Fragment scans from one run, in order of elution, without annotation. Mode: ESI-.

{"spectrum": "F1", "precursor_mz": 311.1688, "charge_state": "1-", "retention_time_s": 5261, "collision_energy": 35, "masses": [183.0066, 184.1111, 293.2144, 267.1618, 249.2742, 247.1961, 197.2016, 265.2845, 226.0467, 239.0941, 223.1397, 185.2115, 171.2076, 227.1106, 225.1103, 198.0493, 291.0501, 243.0909], "heights": [100, 87, 48, 27, 14, 9, 7, 6, 4, 3, 3, 3, 3, 3, 2, 2, 2, 2]}

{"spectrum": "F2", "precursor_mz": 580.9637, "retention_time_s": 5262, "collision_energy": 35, "masses": [563.4728, 536.9734, 330.7276, 562.3555, 269.1070, 534.8656, 381.1572, 521.1100, 519.4527, 218.9602, 561.4235, 280.9227, 509.1393, 480.0871, 534.1193, 495.2595, 415.4309, 514.0421], "heights": [100, 69, 55, 40, 37, 34, 33, 27, 25, 23, 23, 22, 22, 21, 19, 19, 18, 18]}

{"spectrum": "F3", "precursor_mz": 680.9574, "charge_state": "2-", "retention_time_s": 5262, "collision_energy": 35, "masses": [662.3318, 663.1707, 430.9103, 255.3131, 219.0281, 493.5291, 644.3881, 636.2817, 423.4135, 561.3942, 331.0128, 436.3022, 552.2966, 617.7394, 579.4572, 381.1472, 634.5877, 257.4017], "heights": [100, 97, 83, 75, 72, 69, 62, 59, 50, 48, 47, 46, 46, 42, 39, 38, 38, 38]}

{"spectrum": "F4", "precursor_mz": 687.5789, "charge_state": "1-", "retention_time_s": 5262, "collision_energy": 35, "masses": [641.5518, 651.3953, 669.1813, 597.8000, 615.2507, 643.5099, 423.2596, 560.2653, 445.5434, 668.1543, 281.2188, 367.6780, 619.2047, 670.0856, 325.8682, 642.1589, 391.0692, 325.2605], "heights": [100, 12, 10, 9, 9, 8, 8, 7, 7, 6, 6, 6, 6, 5, 4, 4, 4, 4]}

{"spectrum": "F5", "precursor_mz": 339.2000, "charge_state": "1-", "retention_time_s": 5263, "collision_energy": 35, "masses": [183.0620, 321.2599, 295.3257, 212.1434, 184.0425, 275.3210, 169.8749, 271.2426, 239.1032, 211.0651, 225.1288, 197.0966, 281.3139, 226.1633, 323.3746, 251.2809, 267.0287, 253.1446], "heights": [100, 37, 32, 10, 9, 8, 8, 6, 5, 5, 4, 4, 3, 3, 3, 2, 2, 2]}

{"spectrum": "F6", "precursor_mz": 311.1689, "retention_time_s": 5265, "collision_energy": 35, "masses": [183.0238, 184.0923, 293.2739, 267.3093, 247.2211, 239.1976, 251.2368, 295.1848, 197.0154, 211.0810, 225.1828, 185.1134, 243.2984, 141.0775, 253.1581, 198.0258, 291.0053, 111.0475], "heights": [100, 85, 65, 24, 16, 7, 6, 5, 4, 4, 3, 3, 3, 3, 3, 3, 2, 2]}

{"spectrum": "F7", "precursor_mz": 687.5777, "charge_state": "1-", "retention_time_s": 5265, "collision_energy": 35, "masses": [641.5657, 668.5300, 669.4606, 651.4124, 281.3474, 559.4487, 670.3710, 626.2968, 263.1534, 619.0640, 591.4839, 615.4351, 667.2153, 613.1788, 657.2676, 427.4819, 619.7448, 623.4179], "heights": [100, 17, 13, 11, 10, 8, 8, 7, 5, 5, 5, 4, 4, 3, 3, 3, 3, 3]}

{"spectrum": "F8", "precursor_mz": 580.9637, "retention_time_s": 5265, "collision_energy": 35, "masses": [563.4863, 562.6860, 534.8690, 536.0605, 533.9795, 269.0652, 537.2606, 553.1262, 523.1763, 520.5938, 479.0690, 545.4888, 331.1677, 517.9578, 521.5528, 501.5216, 560.8828, 430.9434], "heights": [100, 99, 58, 54, 50, 49, 48, 47, 37, 32, 30, 28, 24, 22, 21, 20, 20, 20]}

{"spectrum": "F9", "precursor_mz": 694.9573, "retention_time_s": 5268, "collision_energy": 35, "masses": [631.0334, 650.9765, 676.4630, 590.7808, 674.7222, 534.4736, 679.6931, 692.8307, 549.3651], "heights": [100, 3, 2, 2, 2, 1, 1, 1, 1]}

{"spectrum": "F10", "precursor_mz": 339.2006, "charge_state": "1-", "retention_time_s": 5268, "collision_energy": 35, "masses": [183.0361, 321.2690, 295.1983, 184.0296, 323.0304, 239.1701, 170.0582, 271.0652, 320.1075, 255.0517, 197.1514, 119.1287, 198.0455, 268.2325, 267.2116, 311.1634, 281.2557, 283.2143], "heights": [100, 50, 13, 11, 5, 3, 3, 3, 2, 2, 2, 2, 2, 2, 2, 2, 1, 1]}

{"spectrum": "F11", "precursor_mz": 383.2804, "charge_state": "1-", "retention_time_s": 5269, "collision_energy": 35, "masses": [365.3587, 321.3312, 347.3772, 337.3596, 295.2434, 338.2458, 297.2670, 323.1303, 319.2664, 329.1985, 267.0131, 362.8774, 314.9419, 367.3775, 341.1443], "heights": [100, 52, 30, 25, 5, 4, 3, 3, 2, 2, 2, 1, 1, 1, 1]}

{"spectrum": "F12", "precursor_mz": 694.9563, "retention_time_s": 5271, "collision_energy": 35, "masses": [630.9761, 676.2980, 279.2819, 677.3052, 599.4197, 651.1125, 403.0323, 689.8442, 637.4575, 632.3154], "heights": [100, 5, 3, 2, 1, 1, 1, 1, 1, 1]}

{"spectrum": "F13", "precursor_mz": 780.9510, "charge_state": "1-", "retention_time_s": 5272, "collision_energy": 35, "masses": [760.9880, 763.2248, 762.4925, 280.9691, 744.2287, 735.0286, 712.5800, 381.0878, 478.2736, 736.6939, 581.0482, 690.4114, 721.8150, 733.6872, 706.9155, 382.3010, 313.2195, 705.8969], "heights": [100, 86, 83, 74, 65, 42, 37, 36, 33, 30, 29, 29, 23, 22, 22, 22, 21, 20]}

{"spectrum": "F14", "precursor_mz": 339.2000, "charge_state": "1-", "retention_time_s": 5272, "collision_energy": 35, "masses": [182.9523, 321.1719, 295.2357, 184.0248, 277.3008, 212.1561, 271.1294, 323.3073, 170.0119, 281.3002, 239.1212, 294.2130, 279.2615, 198.0374, 293.0192, 268.9426, 296.2556, 297.3711], "heights": [100, 44, 15, 14, 9, 7, 7, 7, 6, 5, 4, 4, 4, 4, 3, 3, 3, 3]}

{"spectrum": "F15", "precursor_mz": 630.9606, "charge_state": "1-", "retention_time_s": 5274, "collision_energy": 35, "masses": [381.0422, 331.1208, 281.1586, 613.4014, 612.5998, 369.1393, 586.6351, 587.4700, 573.2377, 269.1616, 319.0408, 611.2405, 431.1066, 322.1649, 355.3670, 491.2719, 484.4478, 218.9458], "heights": [100, 65, 60, 48, 42, 34, 28, 27, 21, 20, 20, 19, 16, 14, 12, 12, 12, 12]}

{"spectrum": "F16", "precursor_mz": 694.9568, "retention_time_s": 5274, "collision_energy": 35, "masses": [631.0159, 676.5782, 650.6136, 677.5599, 636.4545, 647.0303, 653.3018, 313.3201, 605.8578, 592.1226, 523.6885, 623.3770, 552.6079, 507.4784, 673.5396, 279.3167, 654.3798, 433.3166], "heights": [100, 10, 4, 3, 2, 2, 2, 2, 2, 2, 2, 2, 2, 1, 1, 1, 1, 1]}

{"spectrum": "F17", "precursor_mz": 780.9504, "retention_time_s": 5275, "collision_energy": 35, "masses": [762.4631, 318.9426, 763.5626, 688.8735, 736.4637, 744.5776, 280.8835, 675.3133, 759.1841, 594.4790, 480.9425, 430.9271, 380.9708, 522.7689, 721.9120, 761.1681, 269.2596, 673.5898], "heights": [100, 46, 40, 39, 37, 37, 35, 32, 32, 22, 21, 20, 18, 15, 13, 12, 11, 10]}

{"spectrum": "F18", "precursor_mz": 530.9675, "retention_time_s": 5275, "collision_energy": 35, "masses": [513.3370, 281.0636, 484.7526, 512.4124, 330.9078, 494.0701, 462.8679, 517.4115, 428.4050, 459.3088, 465.3625, 293.0805, 502.8831, 471.2498, 431.2191, 269.2046, 267.3180, 457.5145], "heights": [100, 70, 62, 50, 43, 31, 19, 18, 15, 14, 13, 11, 11, 11, 11, 11, 10, 10]}

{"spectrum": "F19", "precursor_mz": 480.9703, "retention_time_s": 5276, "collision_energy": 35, "masses": [463.3796, 437.3351, 281.0177, 330.9963, 464.3448, 462.1778, 465.4671, 169.0501, 423.2090, 269.0941, 421.4173, 401.3064, 435.2527, 452.9610, 406.7582, 184.9817, 420.4038, 412.9358], "heights": [100, 52, 45, 32, 24, 22, 19, 16, 16, 15, 13, 12, 11, 10, 10, 9, 9, 9]}

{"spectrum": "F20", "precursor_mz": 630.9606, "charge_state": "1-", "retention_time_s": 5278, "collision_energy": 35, "masses": [331.0969, 380.9828, 281.0714, 431.1230, 218.9396, 590.8557, 586.3271, 612.9720, 584.5875, 595.4739, 319.2844, 529.4853, 462.1337, 369.2471, 343.2247, 539.2382, 339.2092, 598.0307], "heights": [100, 93, 57, 36, 30, 27, 24, 22, 22, 19, 18, 15, 15, 10, 10, 10, 10, 9]}

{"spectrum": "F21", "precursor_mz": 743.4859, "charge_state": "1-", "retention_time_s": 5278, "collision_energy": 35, "masses": [681.0193, 508.2695, 509.3444, 507.2505, 280.2968, 255.2324, 701.1311, 415.0640, 277.2983, 279.2968, 494.3625, 727.3382, 490.2714, 699.0953, 485.5581, 484.4573, 669.2319, 701.9605], "heights": [100, 48, 39, 22, 5, 5, 5, 4, 4, 3, 3, 2, 2, 2, 2, 2, 2, 1]}

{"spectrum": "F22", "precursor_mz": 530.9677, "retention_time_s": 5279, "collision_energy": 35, "masses": [281.0699, 331.0803, 512.6815, 470.9055, 487.5545, 511.1813, 513.3604, 315.3441, 434.3206, 490.9749, 380.9990, 371.3198, 459.2094, 169.0103, 427.9186, 297.1641, 372.3563, 441.0898], "heights": [100, 84, 68, 57, 50, 46, 38, 37, 35, 29, 28, 26, 25, 21, 21, 20, 19, 17]}

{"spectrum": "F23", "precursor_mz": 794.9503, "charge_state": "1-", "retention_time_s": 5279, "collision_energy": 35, "masses": [730.9616, 748.5673, 702.6645, 722.4260, 777.7103, 538.5530, 433.5247, 676.1252, 775.0683, 331.0868, 731.9799, 777.0751, 750.9412, 420.2967, 739.2947, 435.1904, 537.4268, 710.5301], "heights": [100, 23, 4, 3, 3, 3, 3, 2, 2, 2, 2, 2, 2, 2, 1, 1, 1, 1]}

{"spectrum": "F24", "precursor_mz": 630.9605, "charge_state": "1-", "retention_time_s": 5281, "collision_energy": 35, "masses": [281.0483, 381.0938, 331.0256, 318.9704, 431.0614, 587.3510, 219.1285, 611.1249, 596.9966, 584.4175, 268.7700, 573.5246, 597.9129, 612.5521, 533.4227, 381.8713, 568.6747, 559.2054], "heights": [100, 51, 33, 30, 29, 20, 19, 16, 15, 15, 14, 13, 13, 13, 10, 9, 9, 9]}

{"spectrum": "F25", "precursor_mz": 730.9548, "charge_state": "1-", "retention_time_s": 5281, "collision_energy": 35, "masses": [281.0678, 431.2819, 711.9164, 500.5836, 331.1726, 415.3735, 712.8217, 419.1238, 380.9791, 478.1945, 479.6659, 481.1054, 642.8079, 367.3180, 279.2336, 282.0189, 703.5731, 505.9761], "heights": [100, 96, 65, 57, 51, 42, 40, 39, 35, 35, 32, 32, 31, 31, 26, 25, 24, 23]}

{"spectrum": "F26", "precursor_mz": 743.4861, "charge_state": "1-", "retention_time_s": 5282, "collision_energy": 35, "masses": [681.0038, 509.3638, 508.3453, 507.2018, 280.2935, 277.2017, 279.1001, 700.9345, 490.2245, 727.6902, 697.1932, 413.4572, 725.1128, 417.2494, 698.9879, 663.2679, 262.2781, 263.1487], "heights": [100, 35, 32, 18, 6, 5, 5, 4, 4, 4, 4, 3, 2, 2, 2, 1, 1, 1]}

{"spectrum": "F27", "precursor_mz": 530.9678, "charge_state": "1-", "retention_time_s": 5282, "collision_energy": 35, "masses": [331.0788, 512.3320, 487.7852, 425.1621, 463.2045, 426.9724, 281.0905, 485.0911, 495.2637, 494.2681, 491.2559, 439.1814, 499.9542, 415.3796, 398.8565, 513.2493, 257.8979, 462.3330], "heights": [100, 72, 49, 44, 41, 37, 35, 33, 30, 28, 26, 24, 24, 23, 21, 21, 20, 20]}

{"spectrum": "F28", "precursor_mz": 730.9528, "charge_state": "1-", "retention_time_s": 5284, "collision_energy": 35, "masses": [712.6170, 710.9957, 650.6670, 531.0770, 281.1270, 687.3101, 667.1402, 603.1547, 669.7665, 605.0524, 469.1141, 545.3820, 399.2676, 475.2576, 477.4844, 405.2049, 269.1943, 331.0359], "heights": [100, 52, 48, 32, 28, 22, 19, 18, 18, 14, 14, 14, 14, 13, 13, 12, 12, 12]}

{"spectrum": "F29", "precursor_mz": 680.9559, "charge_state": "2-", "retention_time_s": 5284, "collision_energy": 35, "masses": [662.9554, 662.1546, 281.0964, 637.4892, 634.2878, 561.8210, 218.9977, 431.0641, 286.6715, 617.3935, 636.4357, 423.4625, 644.4283, 369.1270, 480.7377, 524.5629, 596.6757, 481.3672], "heights": [100, 95, 61, 58, 49, 47, 42, 38, 36, 35, 35, 32, 31, 29, 27, 25, 24, 22]}

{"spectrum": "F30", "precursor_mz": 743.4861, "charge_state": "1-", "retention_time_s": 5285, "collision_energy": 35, "masses": [681.0062, 508.2475, 509.3900, 507.3889, 700.8619, 725.0239, 699.1656, 656.8873, 279.3420, 682.5687, 416.2460, 415.2760, 641.3001, 280.2699, 727.7580, 255.2076, 709.1434, 505.4799], "heights": [100, 51, 31, 20, 12, 5, 4, 3, 3, 3, 3, 2, 2, 2, 2, 2, 2, 2]}

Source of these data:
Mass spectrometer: LTQ-FT (Thermo Fisher Scientific)
This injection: blank injection
Dataset: LC-MS analysis of parsley
